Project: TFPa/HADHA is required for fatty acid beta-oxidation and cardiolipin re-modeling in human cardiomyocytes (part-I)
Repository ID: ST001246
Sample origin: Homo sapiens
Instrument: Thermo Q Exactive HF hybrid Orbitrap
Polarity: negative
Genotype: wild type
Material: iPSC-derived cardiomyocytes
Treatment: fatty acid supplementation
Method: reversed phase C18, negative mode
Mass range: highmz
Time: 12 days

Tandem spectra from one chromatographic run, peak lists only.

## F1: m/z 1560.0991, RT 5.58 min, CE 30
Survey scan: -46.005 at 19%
strong (>30%): 183.9450 283.2643 303.2317 593.9913
medium (5-30%): 74.4236 148.4532 399.1391 440.0413 792.5372

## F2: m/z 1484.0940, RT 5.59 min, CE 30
strong (>30%): 283.2639 303.2334 304.2575 766.5381
medium (5-30%): 116.0096 281.2488 364.0930 711.0541 711.1851

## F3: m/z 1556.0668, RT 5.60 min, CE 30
strong (>30%): 283.2629 303.2317 304.2520
medium (5-30%): 81.2446 97.5755 99.4660 159.7202 226.2041 242.7133 262.3334 514.1155 528.4529 766.5317 1209.2661

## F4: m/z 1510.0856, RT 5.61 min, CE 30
strong (>30%): 281.2484 283.2635 303.2332 742.5417 766.5415
medium (5-30%): 304.2272 304.2608

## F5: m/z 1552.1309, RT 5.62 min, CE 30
strong (>30%): 283.2660 303.2336 304.2490 766.5388
medium (5-30%): 91.3562 154.7235 284.7429 464.7874 592.3180 638.2279 663.3340 712.9781 724.6418 1279.0465

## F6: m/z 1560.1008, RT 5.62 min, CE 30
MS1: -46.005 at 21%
strong (>30%): 283.2655 303.2331 304.2529
medium (5-30%): 135.8460 329.2526 332.6675 638.7109 698.1873 711.2264 713.0878 945.4346 975.6116 1124.6742 1299.5989

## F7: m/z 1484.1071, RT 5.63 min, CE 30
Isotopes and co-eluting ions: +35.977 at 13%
strong (>30%): 283.2647 303.2330 766.5432
medium (5-30%): 93.9922 114.0938 242.1521 304.2286 338.9943 370.9774 633.4005 712.4324 1038.4086 1213.2391

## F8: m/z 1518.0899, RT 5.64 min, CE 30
strong (>30%): 304.2408 331.2648 766.5433
medium (5-30%): 75.0120 106.8952 175.5079 225.0749 281.3979 303.2342 650.1693 750.5355 884.9549 1131.8682 1478.4012

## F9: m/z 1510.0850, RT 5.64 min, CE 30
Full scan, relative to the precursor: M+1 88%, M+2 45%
strong (>30%): 281.2478 283.2637 303.2339 304.2320 766.5356
medium (5-30%): 110.3748 214.8893 225.2223 233.2086 331.2639 742.5472 804.5348 948.7700 1171.2312

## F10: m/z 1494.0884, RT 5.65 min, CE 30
strong (>30%): 281.2473 304.2327 331.2632 750.5482
medium (5-30%): 97.8526 279.2329 305.2473 364.7926 711.0655 711.1983 742.5374 771.7790 888.5244 1373.7943

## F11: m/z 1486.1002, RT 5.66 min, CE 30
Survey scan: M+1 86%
strong (>30%): 279.2332 283.2653 742.5377
medium (5-30%): 113.0258 196.2026 275.2805 281.2485 304.2600 478.9604 713.7524 771.5668

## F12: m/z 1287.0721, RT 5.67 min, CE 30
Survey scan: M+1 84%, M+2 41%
strong (>30%): 331.2646 750.5494
medium (5-30%): 287.2730 304.2443 436.2860
weak (<5%): 221.1505 1111.2158

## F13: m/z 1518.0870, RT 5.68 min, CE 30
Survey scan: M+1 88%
strong (>30%): 303.2312 304.2690 331.2645
medium (5-30%): 72.7956 72.9901 81.0108 101.7089 152.7259 279.2318 283.2641 298.5572 351.5167 766.5316 1410.8888

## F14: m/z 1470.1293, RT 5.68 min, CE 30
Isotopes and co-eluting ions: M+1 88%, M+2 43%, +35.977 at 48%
strong (>30%): 331.2645 750.5449
medium (5-30%): 115.0113 115.9725 124.8461 248.2143 304.2313 304.2669 554.4668

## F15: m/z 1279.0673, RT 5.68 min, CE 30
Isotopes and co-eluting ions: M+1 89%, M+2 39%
strong (>30%): 279.2342 283.2651 304.2467
medium (5-30%): 93.1314 147.8953 294.8295 583.7014 586.7256 742.5396

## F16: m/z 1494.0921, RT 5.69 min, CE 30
strong (>30%): 279.2327 331.2645 750.5442
medium (5-30%): 78.9576 196.0379 283.2650 304.2577 436.2845 742.5431
weak (<5%): 418.2729

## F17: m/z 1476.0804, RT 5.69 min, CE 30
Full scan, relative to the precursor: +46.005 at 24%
strong (>30%): 304.2585 305.2484 331.2635
medium (5-30%): 96.8845 107.8505 246.2486 302.7982 310.2913 359.0717 359.1243 436.2790 711.2012 724.5361 1002.0138

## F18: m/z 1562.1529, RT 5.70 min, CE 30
strong (>30%): 304.2332 331.2645 750.5444
medium (5-30%): 73.5050 105.7455 142.2741 146.3282 147.3460 186.2681 236.8051 436.2813 609.5871 713.0134 953.7036

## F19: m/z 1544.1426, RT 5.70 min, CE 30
strong (>30%): 331.2634 750.5394
medium (5-30%): 86.1440 121.5304 304.2558 711.1720

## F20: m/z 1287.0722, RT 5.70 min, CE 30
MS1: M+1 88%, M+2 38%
strong (>30%): 331.2643 750.5451
medium (5-30%): 304.2551 436.2851

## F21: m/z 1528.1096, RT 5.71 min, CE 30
strong (>30%): 304.2581 331.2638
medium (5-30%): 76.1773 171.7332 186.1723 195.7962 282.7924 297.6704 301.0254 711.2079 1347.8403

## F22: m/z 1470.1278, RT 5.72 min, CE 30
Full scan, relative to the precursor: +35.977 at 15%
strong (>30%): 331.2642 750.5447
medium (5-30%): 200.0228 304.2299 305.2480 436.2799 711.1699 1184.8547 1319.9922
weak (<5%): 181.8793 207.8861 333.8145 626.6293

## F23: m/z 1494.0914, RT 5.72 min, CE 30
strong (>30%): 279.2335 304.2516 331.2638 750.5410
medium (5-30%): 247.1503 278.7210 283.2636 375.8688 398.4888 712.4847 743.2453 870.6002 1398.1758

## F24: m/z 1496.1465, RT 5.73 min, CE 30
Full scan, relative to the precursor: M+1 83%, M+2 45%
strong (>30%): 331.2642 750.5378
medium (5-30%): 97.9677 205.9591 279.2344 304.2322 370.0939 413.4320 475.0471 776.5612 1048.9342

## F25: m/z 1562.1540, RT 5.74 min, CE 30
strong (>30%): 304.2459 331.2639
medium (5-30%): 97.9914 150.2572 185.0684 191.6495 209.7971 212.2095 332.2668 677.2240 711.1602 711.2914 750.5464 751.5427

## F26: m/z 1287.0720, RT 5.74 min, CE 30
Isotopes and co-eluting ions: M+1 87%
strong (>30%): 331.2626 750.5488
medium (5-30%): 304.2285 304.2665 305.2506 431.0179 455.6814 498.4081 711.1135

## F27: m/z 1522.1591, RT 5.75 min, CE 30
strong (>30%): 331.2645 776.5654
medium (5-30%): 155.3414 264.1528 304.2275 304.2660 477.3581 612.4414 711.0871 1008.0880

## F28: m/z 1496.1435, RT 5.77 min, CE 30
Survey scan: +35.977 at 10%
strong (>30%): 304.2413 305.2490 331.2642 750.5457
medium (5-30%): 135.0135 145.8502 243.7465 563.1749 731.4373 785.1694

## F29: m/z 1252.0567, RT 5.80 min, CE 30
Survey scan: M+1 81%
strong (>30%): 255.2330 281.2483 700.5274
medium (5-30%): 149.9721 304.2519 523.1574 603.5248 853.8642 1091.4271

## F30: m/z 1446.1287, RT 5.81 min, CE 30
strong (>30%): 255.2330 281.2480 304.2503 700.5287
medium (5-30%): 91.8761 240.7788 671.5813 711.3180 733.4395 1270.0222 1275.4875
